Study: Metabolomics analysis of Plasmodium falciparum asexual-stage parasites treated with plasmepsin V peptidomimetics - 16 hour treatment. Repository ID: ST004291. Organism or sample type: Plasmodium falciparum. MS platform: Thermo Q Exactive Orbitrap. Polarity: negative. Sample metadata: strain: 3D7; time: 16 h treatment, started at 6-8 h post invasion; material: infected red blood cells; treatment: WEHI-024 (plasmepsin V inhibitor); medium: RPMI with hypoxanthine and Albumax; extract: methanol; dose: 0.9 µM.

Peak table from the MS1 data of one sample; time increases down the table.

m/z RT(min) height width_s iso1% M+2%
188.906 5.48 9.4e4 10 - -
838.060 5.48 7.6e4 12 - -
508.837 5.48 7.5e4 16 - -
116.934 5.48 7.3e4 11 - -
122.950 5.48 7.3e4 6 - -
100.996 5.48 7.3e4 5 - -
950.692 5.50 1.1e5 23 - -
758.774 5.50 9.1e4 9 - -
100.979 5.50 8.6e4 11 - -
228.913 5.50 6.5e4 8 - -
800.507 5.50 5.6e4 10 - -
584.360 5.50 5.3e4 7 - -
590.815 5.51 2.0e5 174 - -
895.371 5.51 6.2e4 11 - -
560.817 5.51 5.8e4 34 - -
184.951 5.51 4.9e4 12 - -
188.962 5.55 7.7e4 35 - -
206.930 5.55 6.6e4 14 - -
548.826 5.55 6.2e4 7 - -
339.200 5.55 5.2e4 6 - -
102.990 5.56 1.2e5 37 - -
648.120 5.56 8.0e4 8 - -
666.282 5.56 8.0e4 10 - -
100.997 5.56 7.6e4 8 - -
739.762 5.56 7.0e4 6 - -
716.791 5.58 8.8e4 8 - -
1142.619 5.58 8.5e4 7 - -
811.765 5.58 6.7e4 9 - -
855.729 5.58 6.6e4 12 - -
485.854 5.58 6.6e4 11 37 -
822.755 5.58 6.4e4 9 - -
792.245 5.58 5.6e4 21 - -
152.072 5.59 6.0e4 12 - -
122.959 5.61 9.1e4 8 - -
886.728 5.61 8.2e4 18 - -
903.717 5.61 6.0e4 5 - -
325.904 5.63 1.0e5 13 - -
495.841 5.66 9.3e4 6 - -
694.808 5.66 8.1e4 14 - -
666.781 5.66 7.4e4 10 - -
767.750 5.66 5.5e4 9 - -
738.113 5.66 5.2e4 7 - -
1003.669 5.67 9.9e4 19 - -
872.662 5.67 6.4e4 8 - -
739.261 5.69 8.1e4 8 - -
633.297 5.69 7.4e4 8 - -
188.911 5.69 7.1e4 19 - -
381.203 5.69 6.7e4 3 - -
91.639 5.69 6.6e4 46 - -
979.343 5.69 5.7e4 11 - -
228.895 5.69 4.7e4 14 - -
779.581 5.71 7.7e4 12 - -
100.993 5.71 6.4e4 4 - -
878.211 5.71 6.3e4 11 - -
833.516 5.71 5.8e4 9 - -
228.901 5.71 5.4e4 4 - -
1116.639 5.72 5.8e4 8 - -
513.329 5.74 7.4e4 11 - -
683.773 5.74 5.9e4 12 - -
944.024 5.74 5.0e4 8 - -
100.974 5.74 4.6e4 7 - -
833.744 5.75 1.0e5 5 - -
966.014 5.75 6.6e4 6 - -
780.589 5.75 6.3e4 5 - -
526.834 5.77 1.9e5 54 - -
122.958 5.77 9.6e4 10 - -
100.979 5.77 8.5e4 12 - -
334.919 5.79 4.5e4 12 - -
728.561 5.80 8.8e4 22 - -
950.691 5.82 1.6e5 6 - -
663.807 5.82 1.1e5 17 - -
515.851 5.82 1.1e5 14 - -
168.962 5.82 7.9e4 5 - -
100.993 5.82 6.9e4 5 - -
774.547 5.85 7.7e4 13 - -
906.738 5.85 5.8e4 9 - -
620.600 5.87 8.1e4 11 - -
1089.639 5.87 7.0e4 9 - -
601.806 5.88 1.4e5 21 - -
762.512 5.88 5.6e4 10 - -
845.727 5.90 5.2e4 5 - -
873.383 5.91 1.0e5 5 - -
381.204 5.91 6.4e4 6 - -
845.644 5.91 5.3e4 9 - -
420.878 5.93 9.5e4 6 - -
769.772 5.93 8.6e4 9 - -
560.316 5.93 8.0e4 8 - -
738.116 5.93 7.5e4 13 - -
621.603 5.93 6.0e4 4 - -
844.573 5.93 5.3e4 15 - -
736.798 5.95 1.1e5 5 - -
849.606 5.95 6.6e4 6 - -
695.466 5.95 5.8e4 17 - -
282.940 5.95 5.4e4 23 - -
256.236 5.96 9.3e4 16 - -
812.541 5.96 7.1e4 7 - -
526.830 5.98 2.0e5 15 - -
188.972 5.98 8.6e4 6 - -
944.025 5.98 6.4e4 23 - -
100.999 5.98 5.1e4 9 - -
100.975 5.98 5.1e4 5 - -
878.214 5.98 4.9e4 9 - -
122.958 5.99 8.9e4 15 - -
652.818 5.99 6.4e4 17 - -
811.763 5.99 6.1e4 18 - -
842.558 5.99 5.6e4 7 - -
898.212 5.99 4.3e4 18 - -
613.801 6.01 1.9e5 139 - -
158.991 6.01 1.7e5 67 - -
1056.653 6.01 5.9e4 12 - -
117.929 6.01 5.3e4 8 - -
686.782 6.01 5.3e4 32 - -
357.908 6.01 4.5e4 18 - -
560.317 6.03 1.1e5 5 - -
866.720 6.03 1.0e5 13 - -
730.788 6.03 6.9e4 7 - -
100.979 6.03 6.7e4 7 - -
85.027 6.04 1.2e5 25 - -
420.877 6.04 8.1e4 7 - -
853.759 6.04 5.3e4 16 - -
228.886 6.04 5.1e4 9 - -
613.300 6.06 1.0e5 42 - -
144.046 6.06 6.8e4 11 - -
984.177 6.06 6.4e4 8 - -
655.291 6.06 5.7e4 11 - -
736.798 6.08 1.1e5 10 - -
732.094 6.09 1.6e5 16 - -
473.859 6.09 1.3e5 17 - -
959.671 6.09 1.2e5 11 - -
610.825 6.09 1.1e5 29 - -
188.968 6.09 9.7e4 16 - -
727.782 6.09 7.5e4 7 - -
683.820 6.09 6.5e4 7 - -
633.798 6.09 5.4e4 20 - -
124.001 6.09 5.3e4 6 - -
833.518 6.09 5.3e4 22 - -
150.998 6.09 5.1e4 22 - -
621.817 6.11 1.5e5 18 - -
739.262 6.11 1.1e5 9 - -
91.639 6.11 7.2e4 28 - -
758.770 6.11 6.2e4 14 - -
188.917 6.12 9.2e4 34 - -
614.803 6.12 8.5e4 6 - -
122.982 6.12 7.4e4 13 - -
228.969 6.12 6.9e4 22 - -
228.901 6.12 6.4e4 13 - -
548.826 6.12 5.8e4 17 - -
845.644 6.12 5.4e4 9 - -
353.049 6.14 1.4e5 42 - -
188.906 6.14 1.1e5 17 - -
122.977 6.14 9.9e4 15 - -
122.950 6.14 9.1e4 15 - -
122.033 6.14 7.5e4 5 - -
100.973 6.14 6.9e4 12 - -
206.970 6.14 5.6e4 8 - -
294.938 6.14 5.4e4 7 - -
861.674 6.16 8.2e4 18 - -
379.890 6.16 6.2e4 7 - -
873.382 6.17 1.2e5 11 - -
442.864 6.17 1.1e5 16 - -
1003.668 6.17 1.0e5 9 - -
694.808 6.17 8.2e4 8 - -
185.112 6.17 6.6e4 11 - -
176.976 6.19 2.4e5 54 - -
860.049 6.19 9.8e4 13 - -
242.948 6.20 1.9e5 48 - -
643.798 6.20 1.3e5 6 - -
154.994 6.20 1.0e5 20 - -
822.754 6.20 7.9e4 24 - -
136.983 6.20 7.2e4 14 - -
958.663 6.20 6.6e4 17 - -
495.841 6.22 1.1e5 35 - -
901.704 6.22 7.4e4 10 - -
738.113 6.22 6.1e4 9 - -
928.720 6.24 5.4e4 8 - -
683.441 6.25 1.9e5 81 - -
188.911 6.25 9.6e4 11 - -
633.298 6.25 6.4e4 7 - -
557.842 6.27 8.1e4 11 - -
1089.638 6.27 6.5e4 27 - -
641.826 6.27 6.3e4 10 - -
547.827 6.27 5.2e4 26 - -
745.561 6.27 4.7e4 8 - -
1001.335 6.29 6.9e4 7 - -
172.134 6.29 5.8e4 16 - -
754.085 6.30 1.8e5 7 - -
789.407 6.30 1.4e5 7 - -
950.692 6.30 1.4e5 22 - -
736.799 6.30 9.6e4 11 - -
91.639 6.30 7.8e4 77 - -
198.984 6.30 7.8e4 29 - -
599.833 6.30 7.7e4 14 - -
789.551 6.30 6.0e4 7 - -
897.712 6.32 2.0e5 78 - -
441.864 6.32 1.3e5 172 - -
694.808 6.32 1.1e5 7 - -
129.017 6.32 1.0e5 8 - -
772.248 6.32 9.3e4 5 - -
864.733 6.32 8.5e4 10 - -
695.467 6.32 6.5e4 5 - -
1085.311 6.32 5.0e4 5 - -
188.911 6.35 1.2e5 5 - -
957.656 6.35 1.0e5 40 - -
188.973 6.35 1.0e5 3 - -
122.953 6.35 9.2e4 5 - -
228.976 6.35 7.4e4 16 - -
123.902 6.35 5.9e4 9 - -
643.798 6.37 1.1e5 13 - -
895.370 6.37 1.1e5 7 - -
746.755 6.37 5.9e4 10 - -
842.559 6.37 5.3e4 14 - -
325.904 6.37 5.3e4 20 - -
114.936 6.38 2.0e5 10 - -
696.777 6.38 2.0e5 28 - -
719.264 6.38 1.0e5 12 - -
747.790 6.38 9.0e4 12 - -
845.731 6.38 5.4e4 20 - -
791.594 6.40 5.9e4 14 - -
228.908 6.42 1.0e5 15 - -
886.729 6.42 8.5e4 6 - -
878.212 6.42 7.1e4 7 - -
961.687 6.42 6.9e4 6 - -
853.756 6.42 5.1e4 6 - -
931.192 6.42 5.0e4 18 - -
674.798 6.43 1.3e5 23 - -
772.746 6.43 8.2e4 10 - -
228.969 6.43 6.2e4 5 - -
710.122 6.43 5.1e4 6 - -
825.730 6.45 1.9e5 126 - -
295.406 6.45 1.5e5 47 - -
789.407 6.45 1.5e5 6 - -
970.689 6.45 1.2e5 95 - -
686.281 6.45 1.1e5 33 - -
788.546 6.45 1.0e5 20 - -
769.772 6.45 6.5e4 8 - -
844.728 6.46 2.4e5 139 - -
654.789 6.46 2.3e5 145 - -
983.674 6.46 1.6e5 60 - -
845.229 6.46 7.4e4 8 - -
648.119 6.46 6.9e4 10 - -
661.451 6.46 6.6e4 18 - -
655.291 6.46 5.5e4 13 - -
580.813 6.48 6.3e4 13 - -
727.781 6.48 6.0e4 8 - -
666.282 6.50 1.0e5 30 - -
873.381 6.50 9.2e4 15 - -
866.720 6.50 9.1e4 23 - -
719.097 6.50 8.8e4 10 - -
705.799 6.50 8.7e4 21 - -
825.229 6.50 7.5e4 13 - -
958.663 6.50 6.1e4 12 - -
219.176 6.50 4.7e4 25 - -
836.754 6.50 4.3e4 7 - -
707.772 6.51 1.2e5 49 - -
736.799 6.51 8.9e4 6 - -
100.972 6.51 4.8e4 8 - -
613.299 6.53 1.2e5 29 - -
188.968 6.53 1.1e5 8 - -
122.983 6.53 9.8e4 4 - -
719.766 6.53 9.7e4 11 - -
122.958 6.53 9.2e4 18 - -
822.754 6.53 7.3e4 12 - -
100.997 6.53 7.1e4 6 - -
813.738 6.55 1.3e5 13 - -
754.421 6.55 7.1e4 14 - -
760.755 6.56 1.4e5 16 - -
833.745 6.56 9.2e4 21 - -
686.782 6.56 7.6e4 7 - -
862.771 6.56 6.2e4 8 - -
454.352 6.56 4.9e4 14 - -
652.791 6.58 7.7e4 8 - -
580.315 6.60 1.0e5 24 - -
643.798 6.60 1.0e5 45 - -
683.819 6.60 6.2e4 35 - -
103.999 6.60 4.5e4 9 - -
855.729 6.61 1.1e5 10 - -
895.369 6.61 9.4e4 24 - -
928.719 6.61 5.7e4 8 - -
960.676 6.61 5.7e4 11 - -
966.014 6.61 5.6e4 7 - -
789.786 6.61 5.0e4 14 - -
739.763 6.61 4.9e4 9 - -
749.764 6.64 1.1e5 29 - -
889.703 6.64 7.4e4 16 - -
992.690 6.64 7.1e4 10 - -
1116.641 6.64 6.4e4 18 - -
122.977 6.64 5.8e4 5 - -
873.761 6.64 5.1e4 8 - -
303.909 6.66 1.1e5 10 - -
758.766 6.66 6.2e4 7 - -
820.782 6.66 5.4e4 9 - -
844.573 6.66 4.5e4 20 - -
898.210 6.68 6.4e4 21 - -
453.850 6.69 2.2e5 110 - -
919.702 6.69 5.4e4 10 - -
845.645 6.69 5.1e4 17 - -
652.820 6.71 9.4e4 7 - -
811.762 6.71 7.0e4 8 - -
906.738 6.71 6.6e4 14 - -
1071.977 6.71 4.5e4 9 - -
248.582 6.73 9.9e4 4 - -
739.766 6.73 7.1e4 10 - -
714.510 6.74 4.9e4 49 - -
724.773 6.76 6.7e4 4 - -
100.979 6.76 6.3e4 12 - -
748.530 6.76 5.6e4 12 - -
694.809 6.77 1.1e5 8 - -
800.773 6.77 7.8e4 19 - -
655.791 6.77 5.2e4 14 - -
736.798 6.79 9.7e4 14 - -
695.467 6.79 7.3e4 6 - -
228.975 6.79 7.0e4 9 - -
325.904 6.79 6.4e4 7 - -
984.179 6.79 5.1e4 8 - -
154.088 6.79 4.5e4 10 - -
188.911 6.81 9.2e4 8 - -
188.972 6.81 8.4e4 9 - -
228.894 6.81 7.0e4 10 - -
100.974 6.81 6.8e4 10 - -
122.951 6.81 6.0e4 10 - -
789.783 6.81 5.2e4 11 - -
547.828 6.81 5.0e4 21 - -
887.688 6.81 4.7e4 17 - -
702.795 6.81 4.5e4 19 - -
368.884 6.82 1.3e5 41 - -
652.789 6.82 8.2e4 14 - -
766.541 6.82 7.9e4 25 - -
864.727 6.82 7.0e4 8 - -
122.984 6.82 5.7e4 11 - -
420.877 6.82 5.1e4 16 - -
719.429 6.82 5.0e4 5 - -
819.559 6.82 4.9e4 7 - -
122.958 6.84 6.4e4 29 - -
845.231 6.84 6.4e4 6 - -
716.790 6.86 9.6e4 14 - -
610.825 6.87 9.5e4 36 - -
560.316 6.87 9.1e4 11 - -
772.247 6.87 7.2e4 18 69 -
122.978 6.87 5.8e4 8 - -
791.594 6.87 5.8e4 9 - -
776.563 6.87 5.7e4 8 - -
710.121 6.87 5.7e4 4 - -
931.193 6.87 5.6e4 11 - -
661.452 6.87 5.5e4 8 - -
233.155 6.87 5.4e4 5 - -
601.806 6.89 1.6e5 50 - -
648.119 6.91 6.7e4 12 - -
779.581 6.91 5.2e4 10 - -
91.022 6.91 5.0e4 6 - -
537.832 6.92 1.5e5 42 - -
1056.652 6.94 5.2e4 11 - -
143.035 6.94 4.3e4 4 - -
107.997 6.94 4.3e4 5 - -
732.431 6.94 4.2e4 6 - -
633.799 6.96 6.3e4 8 - -
431.868 6.97 2.2e5 96 - -
1015.678 6.97 6.2e4 7 - -
932.697 6.97 5.7e4 3 - -
630.835 6.97 5.5e4 30 - -
844.081 6.99 5.5e4 6 - -
901.703 6.99 4.8e4 10 - -
103.413 6.99 4.3e4 14 - -
853.754 7.00 6.2e4 10 - -
580.816 7.00 6.1e4 13 - -
717.450 7.00 4.8e4 7 - -
178.095 7.00 4.8e4 6 - -
838.060 7.02 1.2e5 14 - -
226.165 7.02 9.3e4 19 - -
673.484 7.02 8.5e4 32 - -
188.972 7.02 5.7e4 16 - -
724.773 7.02 4.5e4 12 - -
368.384 7.04 2.2e5 56 - -
526.833 7.04 2.1e5 77 - -
228.908 7.04 7.4e4 17 - -
686.780 7.04 7.2e4 17 - -
746.757 7.04 6.8e4 7 - -
811.763 7.04 5.3e4 20 - -
348.888 7.05 1.8e5 139 - -
353.049 7.05 8.3e4 8 - -
652.789 7.05 6.3e4 8 - -
710.119 7.05 6.0e4 6 - -
180.067 7.05 5.5e4 6 - -
1037.658 7.05 4.5e4 18 - -
931.696 7.07 1.0e5 31 - -
129.017 7.07 6.9e4 10 - -
739.764 7.07 6.0e4 13 - -
848.598 7.07 4.9e4 16 - -
219.176 7.07 4.9e4 16 - -
185.155 7.07 4.8e4 8 - -
961.688 7.07 4.4e4 12 - -
780.762 7.09 1.1e5 17 - -
864.734 7.09 7.9e4 8 - -
504.860 7.09 5.2e4 6 - -
886.729 7.10 9.5e4 34 - -
641.825 7.10 6.7e4 16 - -
527.331 7.10 4.8e4 14 - -
754.419 7.10 4.7e4 16 - -
1089.637 7.10 4.7e4 16 - -
769.772 7.12 7.8e4 17 - -
250.037 7.12 6.4e4 5 - -
